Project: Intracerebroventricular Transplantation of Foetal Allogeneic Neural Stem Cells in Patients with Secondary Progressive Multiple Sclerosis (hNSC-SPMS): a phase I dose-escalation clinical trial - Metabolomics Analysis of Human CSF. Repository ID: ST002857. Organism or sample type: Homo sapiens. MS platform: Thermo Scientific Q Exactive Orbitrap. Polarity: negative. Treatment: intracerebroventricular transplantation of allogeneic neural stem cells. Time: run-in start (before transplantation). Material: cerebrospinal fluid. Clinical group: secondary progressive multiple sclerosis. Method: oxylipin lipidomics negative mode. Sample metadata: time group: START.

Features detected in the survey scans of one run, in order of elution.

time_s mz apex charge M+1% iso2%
33 418.891 1.4e5 1 32 67
33 501.922 9.4e4 - - -
33 502.918 9.0e4 1 46 -
33 231.916 8.8e4 - - -
33 421.888 8.7e4 - - -
33 470.905 8.6e4 - - -
33 256.964 8.1e4 - - -
33 316.985 7.7e4 - - -
33 294.947 6.8e4 - - -
33 529.091 6.6e4 1 54 -
33 294.880 6.5e4 - - -
33 398.976 6.1e4 - - -
33 305.927 5.0e4 - - -
33 369.960 4.9e4 - - -
33 330.949 4.2e4 - - -
33 275.063 3.9e4 - - -
33 416.910 3.8e4 - - -
33 205.002 3.7e4 - - -
33 280.905 3.6e4 - - -
33 220.924 3.6e4 - - -
33 421.837 3.6e4 - - -
33 257.978 3.3e4 - - -
33 344.888 3.2e4 - - -
33 231.036 2.9e4 - - -
33 488.903 2.9e4 - - -
33 607.040 2.9e4 - - -
34 322.942 2.2e5 1 33 30
34 217.020 1.9e5 - - -
34 389.887 1.8e5 - - -
34 307.907 1.7e5 - - -
34 358.945 1.6e5 1 35 40
34 276.954 1.4e5 - - -
34 150.946 1.3e5 - - -
34 155.978 1.2e5 - - -
34 278.915 1.2e5 - - -
34 255.980 1.1e5 - - -
34 216.969 1.0e5 - - -
34 208.961 1.0e5 - - -
34 278.925 8.8e4 - - -
34 314.970 6.8e4 - - -
34 263.918 6.8e4 - - -
34 200.989 6.7e4 - - -
34 361.892 6.7e4 - - -
34 142.983 6.2e4 - - -
34 243.980 6.2e4 - - -
34 247.911 6.2e4 - - -
34 390.917 6.0e4 - - -
34 279.912 5.9e4 - - -
34 474.923 5.8e4 - - -
34 331.001 5.5e4 - - -
34 313.922 5.5e4 - - -
34 308.906 5.2e4 - - -
34 310.986 4.9e4 - - -
34 330.975 4.9e4 - - -
34 298.884 4.8e4 - - -
34 243.036 4.7e4 - - -
34 297.878 4.4e4 - - -
34 271.958 4.3e4 - - -
34 236.933 4.2e4 - - -
34 391.883 4.2e4 - - -
34 159.187 4.1e4 - - -
34 229.020 4.1e4 - - -
34 459.871 4.1e4 - - -
34 308.886 4.1e4 - - -
34 230.909 3.9e4 - - -
34 219.018 3.8e4 - - -
34 287.970 3.7e4 - - -
34 273.911 3.6e4 - - -
34 153.999 3.5e4 - - -
34 127.983 3.4e4 - - -
34 210.950 3.3e4 - - -
34 401.951 3.1e4 - - -
34 426.932 9.9e4 - - -
34 216.995 5.0e4 - - -
34 452.948 4.2e4 - - -
34 248.919 3.9e4 - - -
34 239.115 1.6e5 - - -
34 232.923 1.0e5 - - -
34 343.894 9.6e4 - - -
34 338.967 8.4e4 - - -
34 380.927 7.7e4 - - -
34 356.924 7.6e4 - - -
34 457.875 7.3e4 - - -
35 340.947 2.5e5 1 29 30
35 270.992 1.5e5 - - -
35 380.939 1.3e5 - - -
35 440.884 1.0e5 - - -
35 285.008 1.0e5 - - -
35 173.104 9.6e4 - - -
35 232.932 6.3e4 - - -
35 131.081 6.0e4 - - -
35 680.884 2.9e5 1 32 33
35 292.975 1.7e5 - - -
35 411.881 1.6e5 - - -
35 406.967 1.4e5 - - -
35 306.990 1.2e5 - - -
35 420.983 9.5e4 - - -
35 338.980 8.6e4 - - -
35 428.949 8.3e4 - - -
35 352.996 6.1e4 - - -
35 334.946 4.3e4 - - -
35 103.014 3.3e4 - - -
35 326.903 2.8e5 - - -
35 365.888 2.3e5 - - -
35 748.871 2.2e5 1 32 -
35 258.916 1.8e5 - - -
35 254.917 1.6e5 - - -
35 396.891 1.5e5 - - -
35 329.902 1.5e5 - - -
35 254.926 1.3e5 - - -
35 433.875 1.2e5 - - -
35 297.901 1.2e5 - - -
35 261.914 1.0e5 - - -
35 196.971 9.2e4 - - -
35 569.850 8.7e4 - - -
35 501.863 8.7e4 - - -
35 637.837 8.2e4 - - -
35 328.904 7.9e4 - - -
35 224.032 7.3e4 - - -
35 171.002 7.0e4 - - -
35 371.901 6.4e4 - - -
35 154.995 5.9e4 - - -
35 600.855 5.7e4 - - -
35 129.975 5.3e4 - - -
35 337.894 5.2e4 - - -
35 155.990 5.2e4 - - -
35 346.959 5.1e4 - - -
35 398.887 5.0e4 - - -
35 439.888 4.3e4 - - -
35 274.886 4.2e4 - - -
35 680.058 3.4e4 - - -
36 292.987 2.8e5 - - -
36 564.938 2.6e5 - - -
36 496.950 2.4e5 - - -
36 700.913 1.7e5 - - -
36 322.904 1.3e5 - - -
36 462.878 1.2e5 - - -
36 304.948 1.2e5 - - -
36 666.841 1.2e5 - - -
36 530.866 1.1e5 - - -
36 322.914 1.0e5 - - -
36 224.999 9.9e4 - - -
36 440.923 8.9e4 - - -
36 734.828 7.7e4 - - -
36 601.851 7.2e4 - - -
36 730.829 6.4e4 - - -
36 464.879 6.1e4 - - -
36 358.959 5.9e4 - - -
36 186.078 5.8e4 - - -
36 494.933 5.6e4 - - -
36 288.953 5.3e4 - - -
36 662.841 5.1e4 - - -
36 390.903 4.7e4 - - -
36 246.945 4.7e4 - - -
36 632.925 2.5e5 - - -
36 428.962 2.4e5 - - -
36 781.863 2.2e5 - - -
36 578.953 2.0e5 - - -
36 646.940 1.8e5 - - -
36 768.900 1.2e5 - - -
36 213.085 1.1e5 - - -
36 145.097 9.7e4 - - -
36 485.035 7.6e4 - - -
36 349.061 6.8e4 - - -
36 465.876 6.4e4 - - -
36 458.878 6.4e4 - - -
36 372.935 6.3e4 - - -
36 390.889 6.1e4 - - -
36 688.998 6.0e4 - - -
36 508.911 5.6e4 - - -
36 532.869 5.3e4 - - -
36 355.959 5.0e4 - - -
36 514.893 2.6e5 - - -
36 650.868 2.5e5 - - -
36 581.141 2.2e5 - - -
36 718.855 2.1e5 - - -
36 310.931 2.0e5 - - -
36 446.906 2.0e5 - - -
36 747.869 1.6e5 - - -
36 400.909 1.6e5 - - -
36 332.922 1.4e5 - - -
36 786.842 1.1e5 - - -
36 553.024 8.6e4 - - -
36 314.933 7.9e4 - - -
37 624.862 2.7e5 - - -
37 242.943 2.5e5 - - -
37 488.887 2.2e5 - - -
37 350.945 1.6e5 - - -
37 726.650 2.1e5 - - -
38 716.624 2.7e5 - - -
38 602.704 2.6e5 - - -
38 244.888 2.6e5 - - -
38 176.900 2.5e5 - - -
38 654.672 2.2e5 - - -
38 718.621 2.0e5 - - -
38 186.929 1.7e5 - - -
38 244.964 1.5e5 - - -
38 213.049 2.8e5 - - -
38 708.592 2.7e5 - - -
38 260.963 2.6e5 - - -
38 236.856 2.4e5 - - -
38 342.913 2.1e5 - - -
38 714.628 2.1e5 - - -
38 544.745 2.0e5 - - -
38 282.958 2.0e5 - - -
38 294.815 1.9e5 - - -
38 398.875 1.8e5 - - -
38 400.872 1.8e5 - - -
38 774.583 1.7e5 - - -
38 764.555 1.6e5 - - -
38 164.908 1.6e5 - - -
38 350.811 1.6e5 - - -
38 240.969 1.6e5 - - -
38 214.970 1.5e5 - - -
38 776.579 1.3e5 - - -
38 164.926 2.9e5 - - -
38 120.954 2.8e5 - - -
38 206.908 2.8e5 - - -
38 408.770 2.7e5 - - -
38 704.599 2.6e5 - - -
38 596.622 2.5e5 - - -
38 644.643 2.2e5 - - -
38 292.818 1.9e5 - - -
38 274.926 1.9e5 - - -
38 594.672 1.7e5 - - -
38 538.663 1.7e5 - - -
38 270.980 1.7e5 - - -
38 604.653 1.7e5 - - -
38 292.853 1.6e5 - - -
38 516.789 1.6e5 - - -
38 710.588 1.4e5 - - -
38 488.735 1.3e5 - - -
38 652.630 1.2e5 - - -
38 386.925 1.1e5 - - -
39 756.522 2.6e5 - - -
39 324.823 2.4e5 - - -
39 754.526 2.2e5 - - -
39 594.625 2.0e5 - - -
39 536.665 1.8e5 - - -
39 480.704 1.8e5 - - -
39 322.826 1.8e5 - - -
39 468.725 1.6e5 - - -
39 598.621 1.3e5 - - -
39 606.651 1.3e5 - - -
39 352.774 1.3e5 - - -
39 634.613 2.8e5 - - -
39 642.600 2.7e5 - - -
39 390.844 2.6e5 - - -
39 292.807 2.6e5 - - -
39 388.846 2.5e5 - - -
39 530.631 2.5e5 - - -
39 506.760 2.1e5 - - -
39 700.560 2.1e5 - - -
39 662.573 1.9e5 - - -
39 564.719 1.8e5 - - -
39 296.801 1.8e5 - - -
39 326.820 1.6e5 - - -
39 122.951 1.5e5 - - -
39 392.840 1.3e5 - - -
39 268.861 1.2e5 - - -
39 320.935 2.8e5 - - -
39 294.804 2.8e5 - - -
39 625.561 2.6e5 - - -
39 692.527 2.3e5 - - -
39 208.905 2.2e5 - - -
39 518.652 2.1e5 - - -
39 258.832 1.9e5 - - -
39 478.707 1.9e5 - - -
39 658.556 1.8e5 - - -
39 633.593 1.7e5 - - -
39 624.674 1.6e5 - - -
39 687.537 1.6e5 - - -
39 600.598 1.5e5 - - -
39 575.107 1.3e5 - - -
40 654.541 2.7e5 - - -
40 400.738 1.9e5 - - -
40 599.599 1.8e5 - - -
40 672.680 1.8e5 - - -
40 644.554 1.6e5 - - -
40 460.694 1.5e5 - - -
40 646.553 1.5e5 - - -
40 352.762 1.4e5 - - -
40 249.013 1.3e5 - - -
40 350.777 1.1e5 - - -
40 594.585 2.6e5 - - -
40 657.559 2.3e5 - - -
40 380.890 2.2e5 - - -
40 659.555 2.2e5 - - -
40 670.685 2.0e5 - - -
40 682.522 1.9e5 - - -
40 262.976 1.8e5 - - -
40 681.525 1.6e5 - - -
40 728.643 1.4e5 - - -
40 614.646 2.8e5 - - -
40 748.491 2.3e5 - - -
40 260.979 2.3e5 - - -
40 622.565 2.3e5 - - -
40 226.816 1.9e5 - - -
40 614.722 1.7e5 - - -
40 770.461 1.7e5 - - -
40 732.559 1.6e5 - - -
40 636.566 1.6e5 - - -
40 242.872 1.5e5 - - -
40 275.054 1.5e5 - - -
40 110.898 1.5e5 - - -
41 595.583 2.8e5 - - -
41 492.813 2.6e5 - - -
41 634.569 2.6e5 - - -
41 582.556 2.6e5 - - -
41 340.736 2.5e5 - - -
41 254.898 2.4e5 - - -
41 593.586 2.3e5 - - -
41 254.838 2.3e5 - - -
41 769.462 1.9e5 - - -
41 423.074 1.9e5 - - -
41 597.581 1.8e5 - - -
41 682.545 1.4e5 - - -
41 702.511 1.4e5 - - -
41 767.439 2.8e5 1 69 -
41 612.725 2.6e5 - - -
41 652.544 2.5e5 - - -
41 596.582 2.5e5 - - -
41 655.539 2.5e5 - - -
41 404.686 2.4e5 - - -
41 316.791 2.2e5 - - -
41 590.589 2.1e5 - - -
41 651.548 2.1e5 - - -
41 472.673 2.1e5 - - -
41 741.481 2.0e5 - - -
41 683.520 1.9e5 - - -
41 642.556 1.7e5 - - -
41 592.587 1.7e5 - - -
41 164.835 1.6e5 - - -
41 596.559 1.5e5 - - -
41 698.473 1.4e5 - - -
41 194.972 2.7e5 - - -
41 306.762 2.6e5 - - -
41 672.515 2.6e5 - - -
41 264.781 2.5e5 - - -
41 134.882 2.4e5 - - -
41 248.803 2.1e5 - - -
41 612.649 2.1e5 - - -
41 629.577 2.1e5 - - -
41 185.981 2.0e5 - - -
41 108.901 1.9e5 - - -
41 655.516 1.8e5 - - -
41 597.557 1.8e5 - - -
41 466.682 1.7e5 - - -
41 244.869 1.7e5 - - -
41 624.736 1.7e5 - - -
41 686.493 1.6e5 - - -
41 398.695 1.6e5 - - -
41 719.149 1.6e5 - - -
41 524.597 1.5e5 - - -
41 224.819 1.5e5 - - -
41 524.640 1.5e5 - - -
41 412.718 1.4e5 - - -
41 336.835 1.4e5 - - -
41 711.502 1.4e5 - - -
41 653.519 1.3e5 - - -
42 627.536 2.8e5 - - -
42 514.613 2.5e5 - - -
42 501.087 2.4e5 - - -
42 742.452 2.4e5 - - -
42 244.809 2.3e5 - - -
42 587.574 2.3e5 - - -
42 705.488 2.2e5 - - -
42 763.446 2.2e5 - - -
42 658.512 2.0e5 - - -
42 312.797 1.9e5 - - -
42 672.604 1.9e5 - - -
42 346.728 1.7e5 - - -
42 752.437 1.6e5 - - -
42 392.707 1.6e5 - - -
42 774.428 1.5e5 - - -
42 745.448 1.5e5 - - -
42 688.489 1.5e5 - - -
42 687.491 1.4e5 - - -
42 198.924 1.4e5 - - -
42 368.861 1.4e5 - - -
42 750.441 1.2e5 - - -
42 707.485 2.8e5 1 72 59
42 657.513 2.8e5 - - -
42 304.765 2.7e5 - - -
42 656.514 2.5e5 - - -
42 144.954 2.4e5 - - -
42 598.556 2.3e5 - - -
42 237.002 2.2e5 - - -
42 674.600 1.8e5 - - -
42 410.721 1.7e5 - - -
42 685.493 1.4e5 - - -
42 162.995 1.3e5 - - -
42 645.532 2.7e5 - - -
42 733.469 2.1e5 - - -
42 561.590 2.0e5 - - -
42 690.486 1.9e5 - - -
42 630.532 1.8e5 - - -
42 115.002 1.7e5 - - -
42 247.044 1.6e5 - - -
42 436.776 1.6e5 - - -
